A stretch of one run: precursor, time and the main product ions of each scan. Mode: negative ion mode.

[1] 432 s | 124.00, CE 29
STRONG (30-100%):
61.60; 79.65; 123.79
MEDIUM (5-30%):
79.00; 103.95; 104.93
WEAK (0-5%):
59.73

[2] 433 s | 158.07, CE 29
STRONG (30-100%):
157.94
WEAK (0-5%):
100.87; 111.81; 112.85; 128.99; 138.93; 139.98

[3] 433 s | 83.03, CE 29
STRONG (30-100%):
82.68

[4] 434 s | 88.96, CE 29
STRONG (30-100%):
88.79
MEDIUM (5-30%):
87.89

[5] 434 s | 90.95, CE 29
STRONG (30-100%):
90.85
WEAK (0-5%):
60.97; 77.10; 87.92; 88.88

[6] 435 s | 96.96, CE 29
STRONG (30-100%):
96.73
WEAK (0-5%):
52.71

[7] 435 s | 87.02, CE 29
STRONG (30-100%):
86.66
MEDIUM (5-30%):
85.89

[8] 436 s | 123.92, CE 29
STRONG (30-100%):
61.79; 79.81; 123.85
MEDIUM (5-30%):
79.05; 104.67
WEAK (0-5%):
59.81; 91.90; 103.87

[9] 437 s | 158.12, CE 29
STRONG (30-100%):
158.08
WEAK (0-5%):
96.77; 111.03; 111.87; 112.79; 113.89; 128.92; 139.11; 140.05

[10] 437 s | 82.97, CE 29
STRONG (30-100%):
82.72

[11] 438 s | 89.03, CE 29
STRONG (30-100%):
88.88
MEDIUM (5-30%):
87.74

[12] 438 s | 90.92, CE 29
STRONG (30-100%):
90.68
WEAK (0-5%):
89.06

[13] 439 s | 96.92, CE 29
STRONG (30-100%):
96.67
WEAK (0-5%):
52.70

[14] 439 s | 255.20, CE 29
STRONG (30-100%):
236.81; 255.40
MEDIUM (5-30%):
210.88; 242.86; 245.38
WEAK (0-5%):
178.98; 192.06; 194.91; 210.10; 214.66; 223.98; 225.24; 240.99

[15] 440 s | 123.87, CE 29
STRONG (30-100%):
61.61; 79.77; 123.94
MEDIUM (5-30%):
79.11; 104.91
WEAK (0-5%):
103.85

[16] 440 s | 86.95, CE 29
STRONG (30-100%):
86.71

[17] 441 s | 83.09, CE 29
STRONG (30-100%):
82.78

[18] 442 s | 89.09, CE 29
STRONG (30-100%):
88.82
WEAK (0-5%):
70.94

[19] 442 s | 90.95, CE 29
STRONG (30-100%):
90.82
WEAK (0-5%):
70.89

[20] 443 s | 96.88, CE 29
STRONG (30-100%):
96.67
WEAK (0-5%):
52.70

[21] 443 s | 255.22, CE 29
STRONG (30-100%):
255.35
MEDIUM (5-30%):
195.12; 211.11; 232.38; 233.43; 237.11; 237.93; 242.95; 245.09
WEAK (0-5%):
172.95; 193.94; 200.47; 209.11; 210.42; 218.88; 242.02; 246.58; 253.04

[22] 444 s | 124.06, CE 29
STRONG (30-100%):
61.74; 79.58; 123.81
MEDIUM (5-30%):
104.85
WEAK (0-5%):
59.73; 105.80

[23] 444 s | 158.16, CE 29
STRONG (30-100%):
158.08
WEAK (0-5%):
111.12; 111.93; 112.87; 113.94; 128.77; 138.96; 141.10

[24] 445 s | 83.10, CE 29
STRONG (30-100%):
82.70

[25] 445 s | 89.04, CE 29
STRONG (30-100%):
88.81
WEAK (0-5%):
58.90; 74.90

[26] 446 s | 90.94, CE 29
STRONG (30-100%):
90.29; 90.91

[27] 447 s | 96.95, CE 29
STRONG (30-100%):
96.63
WEAK (0-5%):
52.70

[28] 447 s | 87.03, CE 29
STRONG (30-100%):
86.75
MEDIUM (5-30%):
85.83

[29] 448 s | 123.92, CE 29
STRONG (30-100%):
61.69; 79.65; 123.70
MEDIUM (5-30%):
104.79
WEAK (0-5%):
91.71; 94.92; 103.95; 105.85

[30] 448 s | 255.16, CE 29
STRONG (30-100%):
255.18
MEDIUM (5-30%):
210.89; 231.87; 237.08; 239.01; 240.99; 241.99; 242.93
WEAK (0-5%):
88.60; 163.11; 167.94; 170.91; 227.07; 228.35; 234.60; 235.86; 238.18; 245.77

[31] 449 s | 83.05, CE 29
STRONG (30-100%):
82.76
WEAK (0-5%):
81.63

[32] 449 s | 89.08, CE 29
STRONG (30-100%):
88.77
WEAK (0-5%):
58.93

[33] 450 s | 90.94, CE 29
STRONG (30-100%):
90.65
WEAK (0-5%):
70.96

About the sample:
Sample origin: Nicotiana tabacum
Preparation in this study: Lyophilized leaf (6 mg) extracted in methanol with recovery standards on a MicroLab STAR system; split for LC and GC. LC-MS on Thermo LTQ in positive and negative ion modes.
Material: leaf
Method: LC-MS negative ion mode, Thermo LTQ
Strain: White Burley
Dataset: M-CMV infected Nicotiana tabacum
Accession: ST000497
